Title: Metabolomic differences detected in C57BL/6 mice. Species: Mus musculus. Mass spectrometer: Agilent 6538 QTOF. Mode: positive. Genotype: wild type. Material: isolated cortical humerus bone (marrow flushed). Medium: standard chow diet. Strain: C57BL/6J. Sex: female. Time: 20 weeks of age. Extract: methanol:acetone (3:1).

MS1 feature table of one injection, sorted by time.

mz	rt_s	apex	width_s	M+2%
198.121	6	1.3e3	4	-
437.190	10	1.7e3	5	-
338.958	10	1.5e3	16	-
650.834	10	1.3e3	11	-
391.022	10	1.2e3	10	-
243.936	11	5.1e3	39	-
231.053	11	4.2e3	24	-
152.115	11	4.0e3	36	-
268.958	11	3.9e3	39	-
974.802	11	3.7e3	35	-
1042.786	11	2.9e3	27	-
104.958	11	2.7e3	5	-
676.854	11	2.0e3	7	-
692.827	11	1.8e3	5	-
268.257	11	1.8e3	40	-
296.289	11	1.7e3	42	-
855.818	11	1.6e3	40	-
276.059	11	1.4e3	7	-
130.962	11	1.3e3	38	-
218.915	11	1.3e3	28	-
922.788	11	1.2e3	7	-
718.826	11	1.2e3	8	-
303.135	11	1.2e3	12	-
146.978	13	4.2e3	40	-
166.128	13	2.6e3	39	-
312.033	13	2.1e3	40	-
200.950	13	1.8e3	39	-
719.843	13	1.7e3	40	-
336.918	13	1.6e3	12	-
263.081	13	1.5e3	25	-
828.802	13	1.4e3	7	-
177.144	13	1.3e3	20	-
242.277	13	1.2e3	13	-
774.872	13	1.2e3	32	-
880.830	13	1.1e3	29	-
104.104	14	5.6e3	43	-
906.815	14	4.7e3	33	-
216.918	14	3.2e3	28	-
200.945	14	2.4e3	24	-
126.969	14	2.1e3	22	-
204.053	14	2.0e3	9	-
583.864	14	2.0e3	10	-
282.271	14	1.6e3	9	-
158.013	14	1.6e3	7	-
744.848	14	1.5e3	20	-
474.927	14	1.5e3	11	-
108.903	14	1.4e3	41	-
528.902	14	1.2e3	20	-
256.957	15	4.8e3	39	-
104.954	15	4.7e3	22	-
420.875	15	1.7e3	18	-
446.879	15	1.3e3	28	-
664.874	15	1.3e3	37	-
378.890	15	1.2e3	11	-
838.824	17	6.7e3	35	-
305.148	17	5.1e3	35	-
289.155	17	3.7e3	19	-
215.119	17	3.3e3	41	-
260.044	17	1.9e3	14	-
147.087	17	1.9e3	41	-
111.088	17	1.8e3	22	-
205.038	17	1.8e3	35	-
542.919	17	1.5e3	35	-
556.848	17	1.4e3	18	-
267.113	17	1.4e3	26	-
460.912	17	1.3e3	7	-
624.837	17	1.2e3	11	-
502.923	17	1.2e3	16	-
274.058	18	2.2e3	12	-
273.160	18	1.8e3	22	-
284.907	18	1.4e3	31	-
107.965	20	5.0e3	39	-
254.244	20	1.9e3	41	-
472.913	20	1.5e3	24	-
353.047	20	1.2e3	11	-
199.125	20	1.2e3	14	-
164.139	21	4.8e3	41	-
227.950	21	2.7e3	35	-
227.158	21	2.7e3	42	-
323.039	21	2.1e3	38	-
101.114	21	2.0e3	23	-
760.812	21	1.5e3	22	-
434.939	21	1.4e3	36	-
638.903	21	1.3e3	27	-
907.813	21	1.2e3	25	-
229.138	21	1.1e3	39	-
692.827	21	1.1e3	23	-
106.062	22	3.5e3	41	-
242.922	22	2.9e3	28	-
213.139	22	2.2e3	12	-
488.867	22	1.9e3	23	-
341.260	22	1.4e3	33	-
310.303	22	1.4e3	43	-
297.158	22	1.3e3	11	-
650.843	22	1.3e3	8	-
706.885	22	1.2e3	35	-
270.975	24	6.2e3	27	-
274.064	24	2.3e3	11	-
331.204	24	2.1e3	40	-
583.873	24	1.9e3	27	-
